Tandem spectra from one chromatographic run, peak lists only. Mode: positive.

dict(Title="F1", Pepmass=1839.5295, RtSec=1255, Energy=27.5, mass_to_charge=np.array([265.2549, 339.2915, 340.2963, 603.5383, 604.5372, 605.5490, 627.5424, 628.5433, 905.7590, 929.7613, 930.7612, 931.7783, 955.7772, 956.7877]), rel=np.array([28, 60, 45, 58, 100, 47, 38, 48, 43, 62, 31, 67, 72, 54]))

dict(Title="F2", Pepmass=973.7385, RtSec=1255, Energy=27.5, mass_to_charge=np.array([82.0658, 91.9468, 91.9530, 95.0861, 271.0257, 464.0905, 537.7396, 562.0701, 599.4979, 623.5004, 644.2256, 649.5193, 794.7440, 905.7603]), rel=np.array([5, 9, 35, 4, 5, 5, 5, 4, 5, 7, 4, 7, 5, 100]))

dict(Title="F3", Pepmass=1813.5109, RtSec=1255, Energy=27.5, mass_to_charge=np.array([265.2518, 339.2901, 340.2935, 577.5220, 578.5265, 579.5297, 603.5358, 604.5412, 605.5447, 627.5364, 628.5403, 629.5435, 905.7625, 929.7656]), rel=np.array([34, 85, 58, 65, 88, 32, 79, 100, 57, 47, 53, 35, 71, 60]))

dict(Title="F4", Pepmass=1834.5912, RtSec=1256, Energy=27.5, mass_to_charge=np.array([271.2426, 336.3443, 337.6027, 339.2884, 577.5199, 603.5409, 627.5454, 637.7305, 683.4379, 709.8705, 757.7076, 1741.5577, 1746.1073, 1812.6886]), rel=np.array([37, 31, 38, 59, 77, 100, 47, 41, 43, 36, 37, 44, 43, 51]))

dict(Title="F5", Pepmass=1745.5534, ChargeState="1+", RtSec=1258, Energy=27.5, mass_to_charge=np.array([121.1012, 205.1947, 265.2543, 271.2430, 313.2748, 339.2917, 563.5023, 577.5207, 589.5233, 601.5217, 603.5389, 627.5352, 892.2574, 932.7910]), rel=np.array([16, 19, 17, 24, 22, 29, 61, 100, 39, 28, 51, 29, 17, 19]))

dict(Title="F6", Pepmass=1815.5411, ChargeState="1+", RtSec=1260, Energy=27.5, mass_to_charge=np.array([577.5168, 599.5082, 603.5397, 625.5215, 627.5430, 649.5178, 650.5233, 651.2352, 905.7589, 906.7645, 928.5967, 931.7770, 932.7767, 932.9399]), rel=np.array([7, 8, 10, 7, 5, 26, 11, 6, 75, 38, 5, 100, 44, 7]))

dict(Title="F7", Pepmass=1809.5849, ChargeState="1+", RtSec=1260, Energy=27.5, mass_to_charge=np.array([265.2545, 271.2433, 289.2537, 339.2910, 577.5223, 578.5237, 601.5221, 603.5397, 604.5529, 627.5369, 722.0984, 1063.2177, 1301.8822, 1650.4789]), rel=np.array([33, 35, 25, 86, 100, 36, 22, 95, 28, 62, 24, 27, 29, 29]))

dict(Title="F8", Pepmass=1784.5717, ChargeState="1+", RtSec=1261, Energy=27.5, mass_to_charge=np.array([149.1335, 205.1946, 206.4752, 216.3752, 298.8941, 339.2931, 482.5265, 577.5242, 578.5209, 603.5345, 627.5392]), rel=np.array([22, 33, 21, 21, 29, 39, 33, 100, 41, 70, 31]))

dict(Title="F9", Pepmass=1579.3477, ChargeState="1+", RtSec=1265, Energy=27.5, mass_to_charge=np.array([577.5190, 578.5272, 599.5023, 600.5024, 603.5387, 604.5451, 625.5176, 626.5295, 881.7603, 882.7628]), rel=np.array([16, 8, 15, 12, 6, 4, 14, 5, 100, 93]))

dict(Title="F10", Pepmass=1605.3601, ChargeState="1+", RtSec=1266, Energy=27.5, mass_to_charge=np.array([150.7022, 151.0237, 152.7367, 443.9955, 468.5081, 603.5361, 604.5395, 625.5184, 626.5276, 768.0529, 907.7763, 908.7817, 1277.8771]), rel=np.array([5, 5, 4, 7, 7, 20, 9, 39, 17, 9, 100, 98, 10]))

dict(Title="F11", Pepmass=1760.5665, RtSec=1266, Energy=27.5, mass_to_charge=np.array([121.1014, 135.1169, 265.2523, 313.2734, 339.2910, 577.5204, 578.5261, 601.5287, 603.5366, 604.5441, 627.5480, 736.7155, 743.2267, 779.6460]), rel=np.array([8, 10, 11, 8, 20, 97, 22, 10, 100, 17, 9, 8, 8, 8]))

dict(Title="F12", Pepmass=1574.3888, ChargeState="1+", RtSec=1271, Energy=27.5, mass_to_charge=np.array([109.1011, 135.1163, 194.9556, 247.6598, 259.2430, 265.2529, 307.3282, 538.2247, 577.5206, 578.5240, 603.5359, 604.5444, 1154.9302, 1219.4313]), rel=np.array([6, 5, 5, 5, 5, 17, 5, 7, 100, 53, 47, 32, 7, 7]))

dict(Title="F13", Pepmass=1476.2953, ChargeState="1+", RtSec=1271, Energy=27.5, mass_to_charge=np.array([313.8488, 603.5309, 829.7313, 830.7319, 855.7457, 856.7422, 907.7676, 908.7762]), rel=np.array([12, 24, 100, 83, 18, 25, 44, 65]))

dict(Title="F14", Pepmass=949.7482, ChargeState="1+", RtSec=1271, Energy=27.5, mass_to_charge=np.array([91.9513, 97.9732, 577.5194, 599.4998, 603.5379, 625.5177, 881.7602]), rel=np.array([30, 6, 13, 17, 6, 12, 100]))

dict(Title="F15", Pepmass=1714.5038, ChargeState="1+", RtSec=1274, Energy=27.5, mass_to_charge=np.array([118.5975, 126.9638, 131.2567, 180.7970, 207.1356, 229.9736, 308.6888, 351.6107, 404.5175, 445.7825, 881.7672]), rel=np.array([14, 15, 15, 18, 20, 23, 29, 28, 25, 30, 100]))

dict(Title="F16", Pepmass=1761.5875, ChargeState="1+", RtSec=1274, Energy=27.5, mass_to_charge=np.array([124.8176, 126.1119, 131.3972, 135.7234, 151.4013, 249.5904, 279.8271, 280.0882, 416.8490, 577.5262, 603.5381, 604.5389, 878.5822, 1540.4818]), rel=np.array([20, 22, 26, 26, 29, 34, 50, 38, 38, 60, 100, 68, 51, 49]))

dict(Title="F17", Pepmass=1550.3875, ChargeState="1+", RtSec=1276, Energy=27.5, mass_to_charge=np.array([121.1010, 265.2529, 328.9762, 345.7115, 352.1862, 508.8062, 577.0915, 577.5214, 578.5281, 603.5379, 604.5456, 657.9615, 977.1200, 1109.5265]), rel=np.array([7, 11, 6, 5, 5, 7, 6, 100, 37, 43, 19, 7, 8, 7]))

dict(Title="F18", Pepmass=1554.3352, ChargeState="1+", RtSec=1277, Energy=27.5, mass_to_charge=np.array([145.1071, 150.0823, 233.5429, 296.2905, 321.0980, 381.9478, 392.7574, 492.4642, 577.5213, 599.5032, 741.9097, 881.7576, 1113.2318, 1219.5088]), rel=np.array([5, 4, 5, 5, 6, 6, 7, 8, 9, 10, 7, 100, 8, 8]))

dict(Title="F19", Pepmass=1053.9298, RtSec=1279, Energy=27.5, mass_to_charge=np.array([86.0966, 91.9489, 91.9551, 125.0005, 184.0740]), rel=np.array([7, 17, 8, 4, 100]))

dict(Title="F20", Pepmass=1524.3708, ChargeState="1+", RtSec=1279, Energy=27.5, mass_to_charge=np.array([109.1991, 153.7933, 255.5256, 362.3954, 368.8136, 407.0935, 551.5082, 577.5173, 785.8499]), rel=np.array([33, 31, 33, 31, 32, 36, 77, 100, 36]))

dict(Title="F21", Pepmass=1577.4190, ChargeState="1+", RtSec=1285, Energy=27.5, mass_to_charge=np.array([109.1012, 123.1169, 135.1165, 265.2538, 577.5217, 578.5237, 579.5360, 580.5429, 603.5372, 604.5425, 605.5528, 606.5557, 631.5685, 632.5781]), rel=np.array([6, 6, 6, 14, 51, 25, 27, 9, 24, 18, 100, 48, 20, 14]))

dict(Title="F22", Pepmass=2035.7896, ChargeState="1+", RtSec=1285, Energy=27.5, mass_to_charge=np.array([147.1168, 161.1325, 175.1482, 215.1783, 233.2276, 243.2114, 259.2414, 369.3525, 370.3570, 450.9645]), rel=np.array([14, 11, 6, 4, 6, 7, 5, 100, 12, 4]))

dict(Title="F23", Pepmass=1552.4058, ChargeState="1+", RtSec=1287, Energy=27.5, mass_to_charge=np.array([109.1874, 165.1326, 250.2119, 288.6009, 422.8763, 500.7006, 534.1741, 605.5612, 891.4551, 902.7090, 1277.0463]), rel=np.array([43, 54, 61, 67, 72, 82, 76, 75, 96, 81, 100]))

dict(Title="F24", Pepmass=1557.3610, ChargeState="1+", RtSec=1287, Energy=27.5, mass_to_charge=np.array([118.6182, 126.4714, 195.9385, 221.1875, 464.5983, 550.9873, 665.1829, 779.7432]), rel=np.array([40, 44, 60, 60, 87, 79, 80, 100]))

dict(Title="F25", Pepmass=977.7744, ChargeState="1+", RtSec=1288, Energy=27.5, mass_to_charge=np.array([91.9480, 91.9541, 100.1012, 214.2505, 229.0790, 412.4525, 633.6085, 779.6890, 909.7828]), rel=np.array([57, 89, 37, 33, 35, 38, 39, 54, 100]))

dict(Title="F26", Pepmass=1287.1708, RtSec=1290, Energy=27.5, mass_to_charge=np.array([91.9510, 95.0857, 119.8794, 147.1172, 161.1339, 222.1900, 224.1732, 339.7341, 369.3523, 727.5962, 1243.6552]), rel=np.array([44, 11, 11, 21, 13, 13, 13, 12, 100, 13, 13]))

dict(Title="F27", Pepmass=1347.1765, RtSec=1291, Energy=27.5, mass_to_charge=np.array([303.2311, 329.2459, 330.2485, 518.7197, 671.5710, 672.5786, 697.5984, 698.5927, 754.6979, 1163.3091]), rel=np.array([27, 64, 25, 23, 31, 35, 100, 95, 24, 23]))

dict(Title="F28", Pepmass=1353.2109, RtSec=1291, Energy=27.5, mass_to_charge=np.array([100.9116, 369.3510, 383.3701, 460.7251]), rel=np.array([25, 100, 42, 38]))

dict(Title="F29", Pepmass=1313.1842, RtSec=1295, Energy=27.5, mass_to_charge=np.array([91.9496, 131.9100, 147.1166, 175.1501, 179.8510, 211.8491, 256.0789, 258.2801, 369.3525, 528.5484, 723.9657, 781.7579]), rel=np.array([52, 13, 13, 11, 13, 12, 14, 12, 100, 16, 13, 15]))

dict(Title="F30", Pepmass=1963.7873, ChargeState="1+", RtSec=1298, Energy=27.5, mass_to_charge=np.array([135.1172, 147.1173, 161.1330, 175.1487, 243.2114, 259.2431, 369.3528, 370.3558]), rel=np.array([7, 10, 10, 5, 6, 4, 100, 14]))

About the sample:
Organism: Mus musculus
Acquired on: Thermo Q Exactive Orbitrap
Study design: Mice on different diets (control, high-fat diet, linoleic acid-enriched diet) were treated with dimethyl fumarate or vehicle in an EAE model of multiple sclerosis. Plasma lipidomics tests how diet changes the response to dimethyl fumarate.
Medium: linoleic acid-enriched diet
Material: blood plasma
Treatment: vehicle
Sample: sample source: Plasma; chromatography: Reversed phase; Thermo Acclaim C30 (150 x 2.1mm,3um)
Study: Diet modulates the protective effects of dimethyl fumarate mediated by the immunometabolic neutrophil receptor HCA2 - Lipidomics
